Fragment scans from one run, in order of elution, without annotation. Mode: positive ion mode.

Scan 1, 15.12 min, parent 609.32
591.196 100
531.284 60
559.245 34
515.341 11
577.196 10
549.242 5
563.170 5

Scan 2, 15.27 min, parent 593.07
556.978 100
373.994 27
368.834 22
524.633 19
478.156 13
350.994 11
554.987 5

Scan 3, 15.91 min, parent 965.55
608.253 100
574.297 69
575.320 34
609.288 20
684.524 7
934.319 5
718.248 5
692.566 5

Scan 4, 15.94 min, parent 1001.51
610.246 100
608.308 90
609.303 16
969.342 12
718.238 6

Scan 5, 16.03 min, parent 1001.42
610.254 100
608.283 95
609.320 20
969.289 10
720.229 6

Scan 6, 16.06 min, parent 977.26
586.132 100
696.082 55
802.537 14
684.199 13
305.071 11
657.866 7
374.368 7
415.091 7
647.345 7
400.280 6
382.932 6
421.442 6
337.160 5

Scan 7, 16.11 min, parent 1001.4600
608.150 100
610.235 72
609.250 18
969.624 8
720.059 5
413.832 5
624.289 5

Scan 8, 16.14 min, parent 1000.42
609.231 100
608.314 73
719.324 14
589.837 8
496.862 8
591.426 8
718.307 7
968.458 5

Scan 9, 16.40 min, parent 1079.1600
961.143 100
688.239 64
686.374 57
610.209 49
1041.375 27
607.910 22
609.432 17
499.019 16
795.871 12
608.779 7
687.022 4

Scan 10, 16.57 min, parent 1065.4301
594.133 100
674.151 92
687.959 40
608.185 32
1029.304 20
596.326 18
673.113 14
784.208 14
672.233 14
610.421 12
413.827 11
685.916 9
782.970 8
706.317 7
686.907 4
494.004 4

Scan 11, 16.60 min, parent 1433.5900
1296.891 100
1330.646 89
1232.978 66
1106.315 43
1161.272 41
726.929 41
1160.353 33
1249.033 32
1239.301 9
1228.726 4

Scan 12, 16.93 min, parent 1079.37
688.167 100
608.271 93
610.263 32
686.172 25
687.434 12
609.316 10
961.425 9
1047.182 8
1043.436 4

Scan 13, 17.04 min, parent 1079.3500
688.159 100
608.268 69
610.344 18
686.284 15
1047.270 11
609.491 6
687.170 5

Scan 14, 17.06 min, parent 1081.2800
690.135 100
688.186 89
610.318 81
608.316 66
609.301 25
1049.171 19
689.263 15
687.490 12
611.370 7
718.286 7
961.344 5
797.898 5
493.983 5
720.301 4

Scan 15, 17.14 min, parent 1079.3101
688.173 100
608.281 71
610.179 19
686.281 18
1047.404 5
961.419 5
720.311 5
687.476 5

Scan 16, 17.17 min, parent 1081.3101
608.286 100
688.211 95
610.106 80
690.145 47
609.289 22
800.108 16
797.913 16
414.196 14
612.302 13
655.827 12
466.054 12
963.131 12
354.072 11
611.059 10
591.100 10
720.262 10
689.333 7
1049.264 7
686.033 6
495.342 5
1045.059 5
718.312 4

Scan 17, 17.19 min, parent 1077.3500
608.184 100
686.087 79
718.103 18
1045.445 8
575.046 6
684.027 4

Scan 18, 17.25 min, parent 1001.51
610.258 100
608.287 91
969.379 7
720.255 4

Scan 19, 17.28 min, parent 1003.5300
610.248 100
608.308 50
612.311 49
611.425 22
609.282 12
971.365 10
722.206 7

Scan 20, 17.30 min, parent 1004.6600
611.265 100
610.287 72
608.381 53
613.295 52
609.289 49
612.245 31
972.314 20
721.270 15
722.310 8
723.367 6
875.698 4

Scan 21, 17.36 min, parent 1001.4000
610.297 100
608.284 46
969.430 20
607.540 9

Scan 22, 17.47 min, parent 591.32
531.306 100
559.251 32
515.391 26
485.271 9
541.172 5

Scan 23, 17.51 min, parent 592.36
532.233 100
560.267 24
531.397 14
533.023 10
516.393 9
486.037 8
474.420 8
520.429 7
487.304 7
560.912 6
534.222 4
563.425 4
504.083 4

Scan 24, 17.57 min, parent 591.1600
531.284 100
563.266 25
559.504 21
541.095 16
505.516 14
485.222 8
553.234 8
349.117 7
558.865 5
355.851 4

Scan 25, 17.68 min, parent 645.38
613.197 100
609.121 43
627.411 37
495.778 21
607.223 21
471.256 19
585.163 18
568.919 16
602.113 13
579.454 12
587.352 11
523.250 10
628.838 10
614.234 10
537.055 9
570.207 8
586.166 8
529.151 7
532.955 7
480.656 6
608.032 5
491.725 4

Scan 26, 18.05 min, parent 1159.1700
688.136 100
686.252 24
690.198 22
689.251 12
687.232 9

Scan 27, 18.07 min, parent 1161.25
690.159 100
688.183 98
689.223 48
691.251 14
1129.156 12
686.121 8
687.213 6
798.124 6
1041.354 5
692.109 5
800.140 4
590.318 4

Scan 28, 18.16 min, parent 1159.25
688.187 100
690.117 29
686.164 19
1041.145 14
959.444 8
687.151 7
654.363 5
689.170 5

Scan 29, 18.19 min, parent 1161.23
690.136 100
688.078 86
447.263 19
691.265 18
907.331 13
496.133 13
776.026 12
941.337 11
798.512 11
1129.021 10
1122.701 10
799.365 8
654.412 8
492.169 7
686.057 6
689.163 6
1043.245 6
578.865 5
1125.030 4

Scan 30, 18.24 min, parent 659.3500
627.196 100
641.267 40
599.343 20
615.261 14
583.287 14
577.435 13
600.372 13
537.382 9
628.122 7
569.348 6
609.280 5
642.173 4

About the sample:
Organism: Moorea producens
This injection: treatment: none (control medium); medium: SW-BG11; method: LCQ Advantage, LC-MS; material: crude extract of filaments; strain: JHB; extract: dichloromethane/methanol 2:1, dissolved in acetonitrile
Project: Moorea producens JHB Metabolome
Accession: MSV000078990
